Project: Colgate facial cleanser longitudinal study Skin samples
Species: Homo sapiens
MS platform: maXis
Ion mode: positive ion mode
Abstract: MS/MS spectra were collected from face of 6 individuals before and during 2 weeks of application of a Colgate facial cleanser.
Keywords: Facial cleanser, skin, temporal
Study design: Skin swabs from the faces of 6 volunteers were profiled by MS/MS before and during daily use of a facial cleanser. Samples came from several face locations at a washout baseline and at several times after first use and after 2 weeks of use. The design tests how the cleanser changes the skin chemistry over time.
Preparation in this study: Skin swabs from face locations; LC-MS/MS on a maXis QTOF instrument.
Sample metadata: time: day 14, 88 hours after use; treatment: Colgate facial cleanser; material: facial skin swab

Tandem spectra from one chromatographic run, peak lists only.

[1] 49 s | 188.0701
146.0617	100
170.0715	97
132.1061	83
143.1157	48
116.0729	45
171.0621	45
163.1127	43
144.0831	37
155.1113	36
163.9555	32
166.9668	31
153.0941	26

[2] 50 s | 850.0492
807.9976	100
850.0422	37
809.0229	16
675.9633	14
246.9211	12
319.9328	11
299.9231	10
359.9549	10
431.9501	8
248.9193	7
695.9921	6
317.9319	6
227.9258	6
809.9958	5
473.0699	5
451.9665	5
655.9881	4
355.9412	4
594.0090	4
787.6773	4
197.9939	4
245.9384	4
341.1489	4
676.8747	4
233.9024	3
389.9377	3
524.9551	3
285.0158	3

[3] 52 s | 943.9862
943.9910	100
570.0808	10
205.0931	9
451.0356	6
401.0547	6
752.7282	5
548.9524	5
671.0853	5
896.5131	4
695.9006	3
582.8739	2
677.9323	2

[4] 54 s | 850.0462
807.9954	100
850.0376	26
675.9921	12
808.9864	11
359.9414	8
267.0135	8
471.9506	7
154.9978	6
221.0421	5
360.9305	5
206.0973	4
317.9295	4
627.9680	4
669.8083	4
403.9578	4
471.0955	4
339.9438	4
348.9788	4
254.9816	3
323.2387	3
655.9828	3
810.0582	3
250.9092	3
297.9286	3
564.0157	3
635.9561	3

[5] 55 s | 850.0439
808.0005	100
850.0521	37
675.9916	19
809.0078	17
809.9966	7
431.9467	7
233.9148	7
543.9548	6
248.9243	6
583.9678	5
567.0624	5
481.0040	5
453.9293	5
474.9439	5
523.9585	5
695.9976	5
175.1184	4
552.0183	4
227.0799	4
285.9990	4
267.9929	4
302.9263	4
324.9362	4
581.9578	4
215.0170	4
359.9415	4
369.9562	4
245.9378	4

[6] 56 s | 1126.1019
205.0974	100
188.0712	51
922.0087	22
206.0988	15
189.0754	7
923.0283	4

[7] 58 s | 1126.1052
205.0987	100
188.0718	66
922.0201	28
206.1007	12
923.0213	7
677.9707	4

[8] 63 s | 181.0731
176.9873	100
107.0859	94
152.9397	67
163.0726	63
158.9671	60
141.9561	54
157.9793	49
96.9718	40

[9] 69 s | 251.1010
251.0972	100
166.0821	19
80.9523	18
233.1481	18
235.1165	15
202.9744	15
249.0651	5

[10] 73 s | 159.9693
159.9716	100
114.0874	43
141.0909	34
97.9690	34
90.9499	27
120.0262	26
133.9768	17
131.9666	14
132.0761	7

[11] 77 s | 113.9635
114.0910	100
113.9647	50
113.6707	4

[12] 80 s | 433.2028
205.0973	100
188.0685	56
189.0689	18
227.0752	17
181.0688	16
169.0854	15
160.0742	15
332.0808	15
411.1800	14
196.9891	12
225.1298	12
146.0618	12
110.0715	12
229.0864	12
333.1404	11
206.0947	10
347.1708	8
187.9599	7
206.0558	4

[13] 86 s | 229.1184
229.1204	100
183.1128	83
116.0708	21
184.1160	20
118.0863	11
151.9559	9
211.0988	8
149.0553	8
97.0997	8
184.0075	3

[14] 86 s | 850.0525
808.0065	100
850.0458	48
809.0046	22
675.9933	9
431.9476	6
319.9367	6
350.9756	5
411.9340	5
177.9877	4
472.0080	4
563.9457	4
451.9583	4
317.9440	4
563.9835	4
543.9568	4
810.0130	4
227.9370	4
357.9518	3
475.9496	3
348.9606	3
460.0043	3
228.9171	3
238.9503	3

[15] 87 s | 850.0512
807.9972	100
850.0457	77
809.0173	23
675.9868	8
248.9149	8
810.0229	6
451.9675	5
593.1080	5
324.9422	5
292.9225	4
554.0219	4
338.9390	4
299.9207	4
411.9348	4
529.2503	4
319.9368	3
254.9646	3
472.9661	3
817.0746	3
359.9484	3

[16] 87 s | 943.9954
943.9897	100
347.2331	4
710.2416	4
714.2729	4
675.0579	3
657.9734	3
693.9817	3
718.8035	3
522.8920	3
901.9736	3
903.0421	2
520.6643	1
626.7224	1

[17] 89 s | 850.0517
807.9997	100
850.0392	36
809.0172	20
675.9671	11
248.9174	10
319.9330	6
682.5867	5
543.9631	5
328.9757	4
544.9569	4
244.9227	4
808.0833	4
227.9279	4
258.9532	4
655.9843	4
297.9219	4
636.9616	4
299.9431	4
359.9466	4
808.2371	3
835.9610	3

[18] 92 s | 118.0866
118.0862	100
98.9513	6

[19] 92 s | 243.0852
165.0867	100
168.1419	91
129.0513	80
229.0412	66
163.1097	55

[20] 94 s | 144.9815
144.9821	100
121.9660	66

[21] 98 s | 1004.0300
943.9921	100
944.9871	25
250.9248	19
424.4780	16
455.9982	15
922.0382	15
505.3698	13
551.9377	12
709.7906	12
610.0417	12
1002.4794	12
627.9196	12
752.4529	11
945.9750	11
946.0360	10
521.3995	10
386.0437	9
717.9556	9
522.0156	9
565.9771	9
646.0292	7
455.8061	7
716.9236	7
853.0806	7
533.3936	6
478.1153	6
480.0500	6
551.5174	4

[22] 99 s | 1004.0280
943.9843	100
945.0021	31
84.0791	12
413.1586	12
359.9310	11
964.0977	10
258.0990	10
393.2944	10
341.2261	9
504.0249	9
297.1786	8
558.8939	7
574.9058	7
785.2255	6
922.9717	5
876.9394	4
641.6960	4
576.2489	3

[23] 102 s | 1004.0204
943.9933	100
945.0057	31
923.0021	15
637.4070	11
280.1622	9
431.9829	8
679.3405	8
921.9991	7
518.2113	7
659.7982	6
943.6979	6
944.2289	6
917.1586	6
601.8506	5

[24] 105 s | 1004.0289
943.9867	100
83.0244	19
945.0065	17
83.0629	16
566.1125	15
717.9532	12
556.6302	10
702.8757	9
938.2296	9
934.9318	8
936.9038	8
451.0356	8
769.9614	8
257.0607	7
587.0129	7
946.0153	7
565.9445	6
966.0543	5
997.0240	5
902.0174	5
489.8918	4
805.0350	3
189.0495	3
806.7527	3

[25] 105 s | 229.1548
229.1520	100
116.0697	33
86.0968	20
189.9608	19
117.0712	16
181.1272	15
184.1389	12
179.0105	11
212.1389	9

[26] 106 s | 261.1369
187.0857	100
159.0918	73
128.1055	71
209.1554	71
227.1006	71
201.0693	63
219.0992	63
221.0553	63
188.0757	62
197.1235	61
217.1081	59
243.2314	50
254.9601	44

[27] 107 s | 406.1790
183.1124	100
211.1034	54
212.1069	25
298.1367	24
276.1110	23
368.1633	22
264.1053	19
110.0717	19
130.0528	16
404.2185	15
259.1446	13
111.0771	13
147.0757	13
249.1075	12
239.1209	12
267.0975	12
215.0915	11
236.0630	11
203.0737	10
367.2184	10
374.1267	10
397.1602	10
327.1410	10
221.0868	10
290.1261	10
210.0621	9
166.0602	9
184.1153	9

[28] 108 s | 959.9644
959.9740	100
424.4863	27
730.4307	25
714.9257	19
718.3533	19
405.0535	18
756.9062	17
320.0285	16
173.9975	15
739.1859	14
281.0818	13
286.9737	13
795.9536	13
902.9826	13
901.9851	12
958.0018	12
894.7944	11
789.9729	11
467.9564	11
522.9877	10
903.9757	8
715.2115	7
957.9620	7
366.1509	7
668.7859	6
721.4060	6
827.9560	6
600.3706	5

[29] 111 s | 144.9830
144.9855	100
121.9699	48
122.0209	19
125.9927	17
103.9509	8

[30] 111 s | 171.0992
171.0980	100
145.1065	12
113.9968	7

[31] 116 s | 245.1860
86.0965	100
183.0671	99
218.1111	81
175.1426	69
203.1249	58

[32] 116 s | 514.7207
235.0959	100
148.0620	76
102.0533	45
110.0714	45
183.1115	42
217.0758	28
171.0789	25
113.0768	23
99.0631	23
149.0637	20
513.1698	20
252.1015	19
325.1454	19
441.1977	19
292.1355	18
290.1326	17
303.1957	17
346.1292	17
320.1933	17
176.0820	16
230.1145	16
416.9596	16
457.1227	15
202.0367	15
184.1220	14
199.0737	14
279.1285	14
483.2002	14

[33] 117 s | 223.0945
206.0374	100
180.4472	34

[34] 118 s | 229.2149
229.2131	100
210.1906	26
210.1184	25
185.0507	24
171.1040	20
123.1154	13
166.0952	7

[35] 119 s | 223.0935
223.0902	100
116.1065	24
177.1174	12
135.1163	12
194.9918	6
205.0776	3

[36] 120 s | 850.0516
808.0045	100
850.0455	50
809.0068	15
675.9919	10
431.9432	9
543.9581	5
451.9605	5
677.9719	5
290.9318	5
299.9343	4
362.7026	4
349.9916	4
409.1748	4
230.1211	4
400.0174	4
380.0269	4
251.9585	3
359.9491	3
339.9438	3
230.9191	3
246.9230	3
237.9550	3
319.9088	3
378.9957	3

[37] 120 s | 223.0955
149.0234	100
141.9538	65
125.1316	64
180.9823	47
194.9521	45

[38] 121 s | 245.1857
245.1886	100
236.0567	12
169.1204	10
95.0854	9
209.1266	9
173.1363	7
169.0981	5
229.1466	4
132.1014	2

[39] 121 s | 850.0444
807.9982	100
850.0518	39
808.9963	15
675.9921	12
563.9847	11
340.9280	8
299.9341	8
431.9466	7
451.9575	5
236.9699	5
350.9620	5
695.9849	4
676.9678	4
369.9508	4
693.9696	4
162.9641	4
283.1165	4
359.9387	4
298.0605	4
319.1495	4
425.9820	4
243.9380	3
353.9807	3
597.5981	3
229.0352	3
245.9450	3
249.9061	3
264.9614	3

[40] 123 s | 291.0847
123.0476	100
139.0383	57
165.0619	56
119.0494	23
177.0589	21
169.0475	17
237.1471	17
166.0885	16
168.1187	16
273.2801	13
148.0832	13
190.1190	13
266.0868	13
233.1555	12
273.1516	12
287.1605	10
161.0674	7

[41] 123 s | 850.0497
808.0008	100
850.0483	21
809.0020	19
655.9980	6
655.9569	6
675.9750	5
809.9839	5
563.9713	4
597.1669	4
245.0721	4
298.9215	4
523.9457	4
155.9881	4
258.9653	4
676.9917	4
391.9356	3
337.9467	3
543.9501	3
401.0648	3
631.8199	3
543.9864	3

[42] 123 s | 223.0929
223.0942	100
201.9858	16
139.0414	15

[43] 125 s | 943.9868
943.9910	100
564.5705	10
634.5416	9
910.0426	7
554.9501	7
734.0454	7
386.1622	6
387.0930	5
564.0518	5
767.2302	5
416.4650	5
803.4084	5
302.1325	5
451.0111	5
366.0106	4
501.1678	4
909.0389	4
686.3303	4
692.9746	4
807.3078	4
499.1120	4
545.9366	4
641.0316	4
891.6663	2

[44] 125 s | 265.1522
121.0829	100
195.0991	90
229.1188	84
213.9732	79
166.0781	71
167.0866	59
249.1142	56
197.1086	50
236.0540	50
184.0945	40
205.0192	15

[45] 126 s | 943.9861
943.9758	100
426.1479	18
941.4708	17
215.1301	17
806.7000	17
745.2576	17
343.1542	16
323.9257	15
418.3145	12
493.1067	12
661.2458	12
251.0903	10
800.6462	10
658.9807	10
507.1094	9
538.2123	9
799.2159	8
330.0905	8
545.9562	8
825.9783	6
523.0646	4
597.1010	3

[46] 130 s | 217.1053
200.1286	100
156.0077	18
181.1047	15

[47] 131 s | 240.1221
240.1229	100
223.2028	39
97.0967	35
205.1989	30
109.1037	26
110.0677	24
111.0847	18
153.1237	18
95.0822	12
111.0397	10
181.0727	7

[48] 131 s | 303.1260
137.0613	100
287.1599	45
286.1593	33
228.0965	29
198.1332	26
171.1238	25
163.1133	23
116.0664	20
216.0352	20
93.0660	18
285.1587	18
253.0993	16
172.0591	16
173.1115	14
241.1326	12
301.1182	11
243.0952	5

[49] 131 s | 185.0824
185.0798	100
163.1142	22
141.0472	15
181.9465	15
125.9852	14
153.0530	13

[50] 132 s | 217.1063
217.1049	100
200.1291	35
88.9530	20
198.1544	18
175.0638	18
157.0793	18
141.0867	12
211.0199	4

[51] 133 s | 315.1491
255.1247	100
149.0590	59
315.1522	47
209.0818	20
197.0800	19
296.2220	13
251.1021	12
307.9758	11
281.1003	10
150.0655	10
193.1189	10
179.0325	10
270.0407	9
203.0677	9
257.1546	8
240.0826	8
173.1210	8
199.1768	7
201.1198	6
297.1780	4
